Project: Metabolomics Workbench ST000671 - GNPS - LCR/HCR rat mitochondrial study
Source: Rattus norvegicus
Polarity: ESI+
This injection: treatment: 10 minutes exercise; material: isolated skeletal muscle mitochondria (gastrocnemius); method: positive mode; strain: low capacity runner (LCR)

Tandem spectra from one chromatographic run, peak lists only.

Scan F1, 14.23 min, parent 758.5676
184.0723:16 281.0470:1 758.5667:100

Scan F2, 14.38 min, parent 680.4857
439.2025:3 495.2661:18 551.3253:18 607.3896:35 663.4509:100 680.4817:25

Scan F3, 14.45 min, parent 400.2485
88.1133:30 121.0659:2 133.0895:3 165.0897:4 256.9608:2 271.1539:71 339.9657:10 383.2787:100 383.3454:6

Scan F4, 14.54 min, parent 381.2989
238.9354:7 260.9512:27 320.9433:46 381.2937:100

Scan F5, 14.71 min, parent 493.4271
60.0822:4 102.1286:100 103.1313:33 476.2983:5

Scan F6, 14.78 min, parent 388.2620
88.1131:19 98.9759:3 128.9511:6 129.0513:16 147.0684:9 160.9478:10 183.0031:11 241.1818:24 245.1146:4 264.9550:4 284.0122:4 302.9773:72 327.8769:47 327.9242:5 327.9446:14 327.9625:33 327.9791:5 344.0027:34 347.0026:5 371.2253:75 371.3160:100 388.2650:36

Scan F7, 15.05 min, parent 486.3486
59.0598:9 88.1121:100

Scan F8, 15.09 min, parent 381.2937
102.1290:1 220.9179:4 238.9271:6 260.9584:39 320.9352:10 320.9492:6 381.2950:100

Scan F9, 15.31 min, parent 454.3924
88.1112:4 263.0226:8 413.2679:100

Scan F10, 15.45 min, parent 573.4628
573.2127:7 573.2358:22 573.2786:13 573.3208:20 573.4107:10 573.4609:100 573.4966:3

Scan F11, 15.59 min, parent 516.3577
88.1129:1 365.1055:5 401.2145:9 453.1149:8 516.3513:100

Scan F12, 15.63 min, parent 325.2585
88.1107:76 88.1229:14 139.0871:9 224.1107:33 237.1283:11 238.1531:23 242.1876:23 264.9457:72 264.9985:36 325.2579:100

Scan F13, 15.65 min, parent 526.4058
80.9470:2 100.1128:7 102.1263:1 136.0475:5 385.2714:12 441.1890:11 466.1474:9 466.2436:13 526.4064:100

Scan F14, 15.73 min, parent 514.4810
88.1127:80 413.2570:27 514.4813:100

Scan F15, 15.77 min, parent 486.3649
88.1142:100 486.3694:74

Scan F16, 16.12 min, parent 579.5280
338.9679:2 562.3826:3 579.5332:100

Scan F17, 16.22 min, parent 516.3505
88.1092:10 330.2225:4 516.3522:100

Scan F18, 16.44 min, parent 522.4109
85.0309:2 88.1126:7 132.1372:100 145.0514:9 163.0593:11 325.1002:34 325.1192:9 373.0986:10 439.2959:16 505.1858:22

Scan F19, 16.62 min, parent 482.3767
100.1096:23 283.1784:9 339.1515:7 421.8800:11 441.2822:8 482.3758:100

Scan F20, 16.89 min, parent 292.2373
88.1175:13 98.9761:16 100.1144:7 104.9899:33 128.9471:12 133.9801:16 162.9874:9 171.9691:19 172.0290:44 209.1650:26 231.9426:100 232.0247:5 233.1688:11 247.9612:45 257.1339:23 292.2402:79

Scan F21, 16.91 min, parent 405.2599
98.9751:2 104.9923:1 121.0020:1 149.0198:2 155.9670:1 218.9504:1 226.8893:1 240.9209:1 241.0162:1 256.9671:3 262.9795:3 300.9542:2 322.9363:2 326.9320:8 338.9775:4 344.9130:3 344.9287:3 344.9756:3 344.9955:2 360.9863:7 361.0101:1 405.2593:100

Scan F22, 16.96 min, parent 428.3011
88.1136:11 100.1147:3 102.1284:30 271.1555:10 299.1587:5 367.9643:18 411.2692:5 428.3009:100

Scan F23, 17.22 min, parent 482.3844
59.0642:3 88.1167:7 89.1158:1 100.1099:4 102.1331:3 283.1751:2 362.0455:2 465.3918:4 482.3777:100

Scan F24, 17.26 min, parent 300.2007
88.1225:18 102.1291:5 177.1114:6 180.9820:39 240.0198:22 283.1268:32 283.1682:65 283.1813:77 283.2627:24 300.1988:100

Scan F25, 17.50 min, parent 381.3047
102.1281:12 103.1343:8 259.9385:13 260.9573:100 320.9323:34 320.9570:24

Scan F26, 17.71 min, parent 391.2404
71.0875:3 113.1330:5 149.0234:100 167.0339:20 261.1487:5 279.1602:19

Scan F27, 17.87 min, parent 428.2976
88.1169:3 100.1131:3 100.1194:3 102.1307:14 271.1517:12 299.1515:5 367.9978:14 368.0127:2 428.3024:100

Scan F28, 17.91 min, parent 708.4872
88.1133:1 133.0898:3 177.1122:1 277.2132:1 321.2404:1 353.2233:1 579.3135:1 579.3351:1 691.4608:10 708.4891:100

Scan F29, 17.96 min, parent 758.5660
184.0736:21 184.0883:4 758.5591:100

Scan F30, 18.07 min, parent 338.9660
100.1110:4 158.9969:16 279.0618:35 338.9667:100
